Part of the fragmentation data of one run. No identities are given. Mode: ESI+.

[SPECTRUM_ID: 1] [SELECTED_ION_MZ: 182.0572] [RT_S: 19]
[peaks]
121.0217,4
123.0450,9
127.0017,3
134.0187,4
136.0733,10
137.0758,4
165.0580,10
173.0503,4
182.0566,100

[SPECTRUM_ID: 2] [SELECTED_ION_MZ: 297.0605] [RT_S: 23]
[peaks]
87.0417,8
91.0575,12
105.0334,100
106.0502,9
115.0732,9
117.0540,8
117.0728,7
123.0453,19
135.0685,10
148.9693,7
150.0826,7
159.0552,10
159.1130,11
162.0668,10
186.9955,7
218.9789,7
270.9958,11
297.0579,17

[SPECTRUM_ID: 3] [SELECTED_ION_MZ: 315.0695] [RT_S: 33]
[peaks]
81.0336,8
101.0246,11
105.0078,5
105.0326,100
106.0193,8
123.0413,19
141.0872,10
147.0255,9
149.0620,10
211.0334,8
217.0000,8
217.0997,5
233.0225,7
241.0007,7
267.0963,11
269.0630,5
280.0615,8
297.0534,7

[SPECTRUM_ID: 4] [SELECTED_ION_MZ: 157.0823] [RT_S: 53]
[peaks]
87.0746,5
89.9372,6
106.9940,6
111.9663,7
124.0277,10
137.0227,14
139.0045,9
142.0171,10
157.0837,100

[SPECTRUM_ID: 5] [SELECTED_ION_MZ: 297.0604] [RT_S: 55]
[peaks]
86.0955,6
105.0321,100
106.0339,20
121.0281,6
147.0314,6
155.0837,6
177.0573,8
195.0264,6
218.9711,6
233.0248,7
235.9848,6
236.0185,8
240.2972,7
245.0735,6
263.1077,6
265.0679,7
289.0855,8
297.0615,9

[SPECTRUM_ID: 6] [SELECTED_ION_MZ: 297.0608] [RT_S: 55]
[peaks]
84.0495,9
89.0630,12
105.0318,100
106.0337,9
156.9891,9
165.9795,10
166.1146,9
177.0550,11
181.0018,7
185.0266,7
219.0072,7
232.9998,10
259.0114,8
269.0626,8
272.0052,8
274.0620,7
278.9601,8
297.0604,15

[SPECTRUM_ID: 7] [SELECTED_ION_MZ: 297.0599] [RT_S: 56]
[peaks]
105.0323,100
106.0392,10
123.0447,26
124.0491,7
149.0426,10
175.0314,15
185.0163,11
221.0298,12
240.0066,9
251.1055,5
276.9355,12
281.0465,10

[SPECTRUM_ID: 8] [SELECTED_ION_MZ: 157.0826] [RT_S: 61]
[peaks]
90.9215,6
106.9919,6
111.0492,7
128.9510,5
138.0549,6
139.0014,3
157.0833,100

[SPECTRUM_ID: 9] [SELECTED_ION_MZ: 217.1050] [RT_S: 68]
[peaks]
105.0332,23
106.9022,5
106.9904,6
114.9687,6
128.0697,4
137.0226,5
145.0379,4
147.0464,4
151.0226,3
163.9571,5
172.0930,4
179.0306,5
186.9276,4
193.0195,4
194.9639,5
206.9980,6
211.0167,5
217.1033,100

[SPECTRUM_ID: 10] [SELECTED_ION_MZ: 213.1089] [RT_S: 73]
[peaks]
86.0569,9
105.0298,10
168.1008,6
174.9800,7
176.0513,11
191.0278,8
195.1251,9
196.1243,5
203.0270,4
206.9838,5
213.1107,100

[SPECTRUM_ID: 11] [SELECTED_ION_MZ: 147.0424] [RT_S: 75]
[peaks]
85.0623,7
90.9459,12
91.0530,8
113.9668,16
115.0710,12
119.0380,5
130.0419,10
147.0445,100

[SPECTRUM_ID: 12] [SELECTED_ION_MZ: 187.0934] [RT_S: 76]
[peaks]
105.9344,4
107.8642,6
117.9408,5
127.0779,11
128.9329,5
144.0819,7
146.0605,8
151.0820,8
163.9352,11
181.9489,14
187.0929,100

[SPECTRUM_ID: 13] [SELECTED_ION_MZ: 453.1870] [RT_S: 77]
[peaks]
105.0439,4
147.0396,5
160.0733,36
167.0777,4
202.0831,7
205.1296,20
254.9978,4
259.0956,5
284.1179,4
291.1297,5
303.9794,6
362.0989,6
364.1339,6
371.1335,4
396.1651,4
408.1310,5
409.1939,5
453.1863,100

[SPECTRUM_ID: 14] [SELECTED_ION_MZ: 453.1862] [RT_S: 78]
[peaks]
105.0313,2
147.0250,2
160.0735,15
161.0766,3
175.1085,1
202.0849,3
205.1319,7
206.1404,2
342.1421,1
346.1483,1
364.1373,2
368.1845,2
408.1299,2
409.1987,7
410.1964,3
451.1436,2
451.2605,1
453.1889,100

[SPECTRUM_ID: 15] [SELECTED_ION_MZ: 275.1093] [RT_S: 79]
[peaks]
79.0630,9
83.0492,12
84.0513,11
105.0327,40
107.0697,12
120.0844,10
144.1011,28
145.0142,9
145.1121,8
177.0536,49
188.0705,9
190.1020,21
204.1285,12
215.0594,8
219.1427,21
230.0289,8
232.1161,10
275.1103,100

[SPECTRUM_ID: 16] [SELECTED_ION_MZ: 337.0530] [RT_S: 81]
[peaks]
83.0451,4
106.0337,4
127.0336,3
147.0407,11
148.0494,4
164.0675,5
176.9939,3
177.0600,5
186.0592,4
215.0138,10
228.9718,6
231.0558,3
234.0874,4
245.0994,3
281.0778,7
299.1364,4
304.0928,4
337.0536,100

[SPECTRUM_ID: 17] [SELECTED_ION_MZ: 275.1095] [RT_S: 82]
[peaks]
83.0494,7
105.0321,3
132.0785,4
144.0983,16
145.0962,3
159.9746,4
163.0187,4
192.9997,3
195.0154,3
199.0925,3
214.0549,3
217.1061,4
229.0030,2
234.0997,3
258.0865,6
273.0843,3
273.1598,4
275.1097,100

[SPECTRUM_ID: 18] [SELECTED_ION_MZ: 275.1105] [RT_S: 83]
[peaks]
81.0672,11
83.0486,6
84.0792,8
138.9585,9
144.1048,17
153.1219,6
161.0101,12
175.0357,7
190.1019,18
195.0238,9
217.1071,5
228.0580,10
228.9952,4
229.0357,7
231.0523,6
251.0744,6
252.9994,5
275.1084,100

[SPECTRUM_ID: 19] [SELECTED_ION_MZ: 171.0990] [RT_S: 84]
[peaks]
95.0488,25
121.0526,11
152.0725,9
160.0754,10
171.0974,100

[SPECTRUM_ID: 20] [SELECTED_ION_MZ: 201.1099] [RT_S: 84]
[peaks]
87.0407,6
109.0621,7
130.9441,8
137.0990,7
144.9789,7
153.1270,5
165.1095,6
175.0698,5
177.9546,9
177.9838,5
183.1010,8
201.1062,100

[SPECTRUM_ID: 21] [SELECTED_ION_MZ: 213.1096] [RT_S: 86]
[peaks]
115.0757,4
144.9951,4
167.1049,3
195.1301,5
208.0549,3
211.0641,4
213.1089,100

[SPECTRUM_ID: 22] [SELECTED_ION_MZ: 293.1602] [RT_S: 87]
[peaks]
91.0535,6
97.0737,4
114.0946,4
116.0753,4
133.9850,4
136.0751,6
148.0622,5
158.0947,19
159.0965,4
172.1054,4
175.1229,4
229.0493,5
233.1315,4
234.1135,16
246.8272,6
251.1689,5
276.1299,11
293.1641,100

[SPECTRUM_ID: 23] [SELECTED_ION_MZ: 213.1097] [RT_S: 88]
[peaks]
86.0299,7
140.0731,6
150.9918,6
153.0539,9
157.0046,9
161.0657,11
202.0584,6
209.0533,8
213.1131,100

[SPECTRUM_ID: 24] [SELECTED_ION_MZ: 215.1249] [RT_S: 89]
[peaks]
111.0807,3
195.0760,7
215.1249,100

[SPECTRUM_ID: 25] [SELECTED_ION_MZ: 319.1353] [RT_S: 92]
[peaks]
87.0992,6
105.0320,10
105.9995,5
132.0426,4
165.0059,3
171.1040,6
178.0641,3
186.0536,4
193.0054,4
207.0925,4
209.0596,7
258.0781,4
261.1345,12
261.8500,3
317.1161,4
317.1674,6
317.2141,4
319.1371,100

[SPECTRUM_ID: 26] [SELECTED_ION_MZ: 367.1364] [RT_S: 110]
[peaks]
109.0279,9
126.9986,20
143.0683,10
144.0997,12
145.0250,22
147.0441,12
195.0201,16
195.0527,12
195.0709,9
203.0793,9
207.0650,13
209.1649,10
263.1275,91
276.2416,16
277.1143,11
308.3817,10
365.1902,12
367.1379,100

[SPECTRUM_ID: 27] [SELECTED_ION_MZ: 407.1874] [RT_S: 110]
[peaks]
81.0326,10
145.0277,8
147.1238,8
156.0830,8
162.0576,13
177.0367,10
177.0522,11
178.0600,9
181.1127,11
190.0595,11
217.0719,13
233.0172,9
234.7710,13
252.1216,8
349.1801,37
349.2147,12
398.1404,10
407.1930,100

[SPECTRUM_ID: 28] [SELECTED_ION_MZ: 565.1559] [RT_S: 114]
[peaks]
177.0530,40
241.0865,16
254.8133,13
273.1054,16
283.0638,36
291.0306,22
297.0645,14
309.0694,15
313.0692,100
314.0741,32
337.0600,31
338.0743,13
367.0783,18
379.0810,37
397.0944,36
415.1093,42
433.1165,68
434.1120,41

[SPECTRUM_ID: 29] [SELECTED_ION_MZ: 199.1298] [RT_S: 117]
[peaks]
93.0698,14
99.0781,16
123.1184,6
127.0694,11
128.9397,6
133.0751,7
135.9432,12
141.0286,13
165.1319,7
170.0277,13
183.1540,17
195.9899,8
199.1275,100

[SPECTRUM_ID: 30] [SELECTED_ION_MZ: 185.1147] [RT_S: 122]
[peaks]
97.0621,100
111.1144,45
139.0998,83
143.9984,93
156.0668,90
168.9405,38
175.0948,97
182.0648,93

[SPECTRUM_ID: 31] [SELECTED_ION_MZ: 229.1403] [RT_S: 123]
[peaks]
97.0285,10
116.9826,8
135.1075,5
153.1328,8
159.9673,10
163.9374,10
181.9432,9
181.9752,10
217.9942,10
219.0168,11
219.8953,5
229.1404,100

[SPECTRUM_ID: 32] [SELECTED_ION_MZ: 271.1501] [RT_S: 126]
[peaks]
105.0445,6
105.0673,4
123.0394,5
155.0650,7
159.1196,4
188.9812,3
202.0688,5
204.0622,4
207.0430,4
235.1312,4
243.0126,3
269.1452,6
271.1509,100

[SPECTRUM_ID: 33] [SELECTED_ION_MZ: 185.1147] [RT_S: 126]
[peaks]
113.9557,4
143.9546,8
154.0957,7
159.9613,6
164.0979,10
181.9367,8
185.1113,100

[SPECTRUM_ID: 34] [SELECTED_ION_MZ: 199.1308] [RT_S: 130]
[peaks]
95.0845,5
107.0844,30
109.1022,10
123.0801,14
127.0119,4
147.1138,6
165.1301,5
179.0700,5
181.1373,7
183.1347,5
199.1301,100

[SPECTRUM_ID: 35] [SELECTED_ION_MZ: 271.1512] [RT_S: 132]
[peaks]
81.0348,1
153.1356,1
184.0935,1
185.0498,1
202.0696,2
207.1145,1
217.0659,1
219.0905,1
220.0276,1
237.0984,2
243.0127,1
247.0853,6
253.1772,1
271.1501,100

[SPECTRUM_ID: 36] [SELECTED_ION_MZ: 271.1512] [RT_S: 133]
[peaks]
109.0983,2
120.9785,1
123.0348,1
124.9904,1
142.9833,1
151.0368,1
152.0625,1
173.0437,1
183.0394,1
199.1168,1
200.0535,1
200.0881,1
208.1197,2
246.0661,1
247.0526,1
247.0855,3
268.0057,1
271.1512,100

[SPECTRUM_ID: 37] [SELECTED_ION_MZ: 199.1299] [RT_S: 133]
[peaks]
99.0792,10
107.0853,16
117.0684,4
121.0996,4
122.1050,6
123.0793,5
125.0980,7
127.0685,4
127.0801,5
141.9589,5
145.1021,5
151.1090,7
163.1112,6
174.9678,5
181.1280,10
183.1248,5
186.0285,5
199.1308,100

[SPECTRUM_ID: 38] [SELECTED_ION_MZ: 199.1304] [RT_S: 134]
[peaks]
79.0531,6
81.0682,6
82.9445,3
83.0503,6
105.0680,6
107.0778,6
108.0823,6
113.0978,5
123.0769,6
124.0830,12
143.1067,4
157.9758,5
176.0473,4
181.1192,11
183.1431,6
189.0340,4
199.1298,100

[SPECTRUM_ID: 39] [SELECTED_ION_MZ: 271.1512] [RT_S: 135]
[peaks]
82.0722,1
109.0259,1
109.0967,1
111.0725,1
127.0373,1
151.0402,1
154.0757,1
163.0254,1
177.0407,1
181.0654,1
205.0964,1
215.0598,1
229.0678,1
247.0817,2
249.0666,1
249.1132,2
267.9702,1
271.1519,100

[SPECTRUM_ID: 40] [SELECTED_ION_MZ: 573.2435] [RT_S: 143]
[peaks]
146.0594,5
160.0743,9
167.0718,6
175.0402,8
207.0648,16
219.0733,4
222.0897,3
240.9642,4
245.0913,5
258.0860,5
284.0692,4
351.1136,4
366.1305,9
367.1308,4
419.0945,4
569.3134,4
570.3111,15
573.2452,100

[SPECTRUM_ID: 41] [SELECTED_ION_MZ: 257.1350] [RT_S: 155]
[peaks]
113.9601,4
161.1199,7
179.0881,6
203.1086,6
207.0984,5
221.1395,5
239.1319,5
255.1170,5
257.1365,100

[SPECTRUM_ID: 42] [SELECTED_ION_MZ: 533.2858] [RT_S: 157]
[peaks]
85.0278,6
93.0661,5
121.0649,4
131.0845,3
139.0757,4
147.1138,4
149.0960,4
160.0799,6
174.0891,5
207.0650,5
237.0924,4
279.1053,3
417.0411,4
458.1390,4
470.2209,4
471.2297,4
531.2291,5
533.2852,100

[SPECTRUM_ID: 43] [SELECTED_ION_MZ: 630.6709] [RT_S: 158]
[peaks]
85.0273,20
129.0544,13
153.0198,29
177.0525,22
263.0549,12
301.0801,11
303.0849,100
304.0869,53
306.1066,11
331.1022,43
331.1368,12
341.0308,15
395.0697,13
465.1345,16
476.1166,28
477.1168,21
483.1089,19
487.1207,15

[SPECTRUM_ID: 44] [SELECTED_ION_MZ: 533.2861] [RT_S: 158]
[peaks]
93.0621,5
119.0510,5
121.0964,6
131.0959,5
149.1015,6
156.9574,5
160.0775,16
176.0449,5
177.0467,11
189.0602,6
207.0345,9
207.0649,7
237.1104,5
303.0785,6
311.1859,7
385.1385,7
519.3322,6
533.2871,100

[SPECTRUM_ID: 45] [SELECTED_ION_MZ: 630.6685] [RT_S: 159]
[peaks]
85.0248,12
153.0164,23
177.0547,54
303.0883,100
304.0935,50
317.0664,33
318.0638,18
319.0695,13
320.0688,13
334.9658,12
345.0991,13
395.0460,14
450.1427,12
465.1341,16
475.1127,12
476.1147,39
503.0799,19
628.3262,13

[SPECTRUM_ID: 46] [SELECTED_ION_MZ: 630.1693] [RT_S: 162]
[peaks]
129.0507,11
147.0629,13
153.0180,29
177.0555,15
245.0589,11
251.0287,11
263.0521,17
303.0851,100
325.1062,12
327.0877,11
331.0984,25
344.0219,11
359.0431,18
377.0471,18
465.1423,14
476.1103,21
503.0836,12
630.1641,24

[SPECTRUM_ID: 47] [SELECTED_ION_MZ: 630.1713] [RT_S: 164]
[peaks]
85.0287,32
129.0530,29
153.0168,37
177.0541,43
179.0297,21
301.0691,35
303.0858,100
304.0924,23
328.0494,17
332.1073,14
359.0482,22
377.0568,29
465.1364,20
475.1090,17
476.1147,48
477.1226,27
483.1077,15
630.1642,23

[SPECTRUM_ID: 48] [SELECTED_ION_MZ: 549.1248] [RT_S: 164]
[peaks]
142.0313,11
203.1648,9
213.1657,9
217.0510,9
299.0615,10
300.0643,18
313.0691,19
314.0775,34
325.0714,11
328.0495,9
338.0683,9
343.0826,63
371.0278,10
373.1351,10
409.0927,13
410.1055,9
427.0980,9
549.1277,100

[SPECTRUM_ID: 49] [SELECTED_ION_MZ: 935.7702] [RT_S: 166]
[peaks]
153.0194,30
219.0177,15
301.0697,19
303.0857,100
304.0901,25
325.1598,12
341.0346,13
359.0517,18
377.0579,25
378.0584,16
395.0634,15
431.1315,14
449.1415,30
503.0898,27
521.0899,17
630.1696,37
630.6675,25
667.1542,47

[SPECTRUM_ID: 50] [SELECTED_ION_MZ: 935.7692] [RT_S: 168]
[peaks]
127.0369,14
177.0506,45
258.0547,30
268.0661,15
286.0443,15
301.0684,100
302.0854,20
303.0838,43
339.0090,19
373.0560,16
375.0325,31
445.1094,15
463.1254,29
609.1850,22
630.6892,15
632.6777,14
666.1468,23
667.1594,19

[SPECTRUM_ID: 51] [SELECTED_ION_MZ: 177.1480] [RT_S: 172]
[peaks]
89.0355,11
101.0966,21
117.0307,39
117.0860,34
118.0323,16
134.0378,15
145.0278,100
149.0633,40
155.0598,22
163.9463,20
164.9019,8
165.1229,11

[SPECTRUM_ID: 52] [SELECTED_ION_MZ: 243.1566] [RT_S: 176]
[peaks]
110.1049,7
123.1153,7
183.1473,5
243.1556,100

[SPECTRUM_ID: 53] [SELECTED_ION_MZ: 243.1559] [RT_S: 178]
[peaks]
142.0780,2
150.9679,3
166.0736,2
176.9780,3
206.1646,3
207.1375,2
208.1380,2
209.1458,5
219.0810,2
223.0944,2
243.1545,100

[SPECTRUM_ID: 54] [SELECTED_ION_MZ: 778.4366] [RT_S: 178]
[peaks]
195.1135,3
212.1351,4
237.1353,11
265.1566,3
284.1430,3
307.1985,2
334.1875,3
340.2123,2
395.2233,4
492.2711,3
497.2615,2
520.2744,3
577.2931,2
750.4396,6
761.3937,3
762.4266,3
775.2800,3
778.4352,100

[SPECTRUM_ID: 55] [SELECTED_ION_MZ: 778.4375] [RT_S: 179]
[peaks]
113.0595,6
171.1155,8
179.1442,5
195.0982,5
237.1333,10
254.1609,10
298.1743,6
323.2165,6
347.0798,5
371.1129,7
385.0387,5
387.2022,5
567.1101,5
640.1464,5
693.9830,7
750.4354,6
762.4127,5
778.4355,100

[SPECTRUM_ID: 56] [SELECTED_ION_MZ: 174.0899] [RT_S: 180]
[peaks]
91.0536,12
100.0818,6
112.9899,7
125.0517,11
154.0744,14
169.0304,15
174.0888,100

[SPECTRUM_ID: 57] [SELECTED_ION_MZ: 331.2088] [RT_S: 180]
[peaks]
329.1936,24
331.2088,100

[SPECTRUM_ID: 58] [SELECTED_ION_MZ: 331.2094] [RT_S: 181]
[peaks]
329.1935,26
331.2090,100

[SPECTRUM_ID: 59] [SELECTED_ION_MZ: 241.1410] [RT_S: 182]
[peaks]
145.0944,3
151.1043,4
165.0826,3
179.1425,3
183.1056,2
207.1400,2
241.1411,100

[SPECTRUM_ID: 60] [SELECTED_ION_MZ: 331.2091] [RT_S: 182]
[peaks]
329.1938,27
331.2091,100

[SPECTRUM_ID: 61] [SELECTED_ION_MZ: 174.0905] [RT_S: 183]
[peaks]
127.0494,10
133.0149,16
133.1598,4
134.0598,15
137.1309,6
149.0127,9
150.9968,10
151.0258,10
152.8527,7
153.0880,10
154.0753,8
174.0892,100

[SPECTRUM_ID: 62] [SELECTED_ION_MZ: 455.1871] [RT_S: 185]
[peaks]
135.1139,8
149.0943,8
180.0766,9
189.0051,7
206.9824,7
221.9812,7
231.0478,7
247.1295,8
251.0251,7
270.1288,7
293.1187,10
309.0578,10
315.1484,11
327.1688,7
369.1484,24
370.1466,17
438.3196,8
455.1853,100

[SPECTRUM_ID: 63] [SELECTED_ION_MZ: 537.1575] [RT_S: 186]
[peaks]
123.1189,10
154.0227,8
178.0546,14
183.0962,8
207.0592,8
242.0735,8
271.0891,9
280.1644,10
321.2090,11
360.0905,10
375.1099,40
376.1120,11
393.1111,8
431.1708,13
459.0313,9
493.1823,12
535.3040,17
537.1633,100

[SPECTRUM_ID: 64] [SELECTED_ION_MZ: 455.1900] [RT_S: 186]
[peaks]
127.0383,7
145.0468,6
145.0999,6
177.0476,7
183.0657,7
209.1579,7
309.1222,7
309.1524,5
310.1362,5
325.1165,5
351.1258,15
369.1127,5
369.1519,75
370.1592,14
419.0959,6
421.2293,5
448.2068,6
455.1893,100

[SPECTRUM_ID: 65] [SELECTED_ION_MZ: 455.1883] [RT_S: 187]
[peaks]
137.0981,4
165.1263,7
167.0172,4
173.0782,4
177.0522,4
204.0963,4
207.1434,4
233.0924,4
241.1351,4
269.1239,4
287.0410,5
301.1981,4
309.1392,10
313.1183,4
369.1501,38
370.1570,16
419.2301,4
455.1876,100

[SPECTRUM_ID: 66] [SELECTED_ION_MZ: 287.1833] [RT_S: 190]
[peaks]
98.9721,5
101.0590,5
173.1159,5
177.0500,8
179.0610,3
216.0277,6
217.1227,3
232.8675,4
239.0289,5
240.1042,3
266.9200,4
285.1698,11
287.1829,100

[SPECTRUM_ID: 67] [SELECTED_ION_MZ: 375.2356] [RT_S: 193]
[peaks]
142.9690,4
145.0975,6
147.1191,2
186.9898,4
188.0988,2
215.0200,4
216.0821,4
217.0344,3
237.0587,3
251.0606,4
255.1355,4
293.0844,4
303.0625,4
357.1732,3
365.0910,4
373.1894,2
373.2109,5
375.2350,100

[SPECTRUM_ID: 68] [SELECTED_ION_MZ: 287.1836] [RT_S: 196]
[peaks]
98.9751,8
101.0537,5
105.0414,8
107.0918,8
109.0995,5
125.0984,8
148.0563,8
149.0600,8
149.1298,6
165.0521,5
177.0610,12
205.9696,5
217.0543,6
221.0869,5
250.0161,6
267.0038,6
285.1674,28
287.1814,100

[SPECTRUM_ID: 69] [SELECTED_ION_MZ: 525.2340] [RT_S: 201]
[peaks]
121.0612,9
159.1280,9
177.0616,14
178.0468,10
209.1331,9
289.0576,22
289.0970,9
337.1035,9
343.2385,12
346.0489,10
361.0836,13
367.1075,10
376.0863,9
481.2423,24
487.1800,9
523.2145,20
523.3085,13
525.2290,100

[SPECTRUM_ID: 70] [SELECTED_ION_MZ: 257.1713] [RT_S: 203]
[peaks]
99.0386,6
131.0491,7
152.0783,9
173.0108,7
177.1608,10
181.1225,8
198.9611,6
211.0974,10
213.1468,9
238.1515,5
241.1680,7
257.1695,100

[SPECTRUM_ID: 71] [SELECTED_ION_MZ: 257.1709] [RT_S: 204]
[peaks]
126.0907,9
163.1094,8
174.9694,7
183.0880,9
207.0537,9
213.9223,6
257.1716,100

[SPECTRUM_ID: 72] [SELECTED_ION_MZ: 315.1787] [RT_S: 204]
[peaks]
101.0218,11
105.0328,17
145.0251,6
149.0546,5
203.0862,6
214.9761,4
219.1637,6
225.1350,5
245.0216,8
256.0343,10
269.0127,7
281.0460,5
282.0463,11
285.0318,6
301.0601,5
313.1484,6
313.1978,10
315.1768,100

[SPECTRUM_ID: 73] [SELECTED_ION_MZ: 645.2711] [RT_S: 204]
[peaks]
135.0806,6
177.0557,6
190.9548,6
207.1401,6
237.1611,6
250.0974,12
272.1125,6
283.1863,12
292.0724,6
343.1023,8
347.0973,6
365.0763,6
409.9585,6
483.2224,23
484.2203,8
485.2408,6
642.7809,9
645.2739,100

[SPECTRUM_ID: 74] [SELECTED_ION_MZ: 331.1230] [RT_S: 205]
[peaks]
109.0973,12
123.1216,12
124.9947,11
158.9926,21
163.0189,12
171.0054,14
177.0651,12
178.0732,9
195.0194,11
209.0098,10
213.9848,9
250.0949,47
281.1058,20
281.1713,12
285.1533,10
311.0984,11
321.1449,12
331.1236,100

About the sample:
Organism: Citrus sinensis
MS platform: maXis 4G
Material: leaf
Extract: ethanol
Strain: Valencia orange
Study: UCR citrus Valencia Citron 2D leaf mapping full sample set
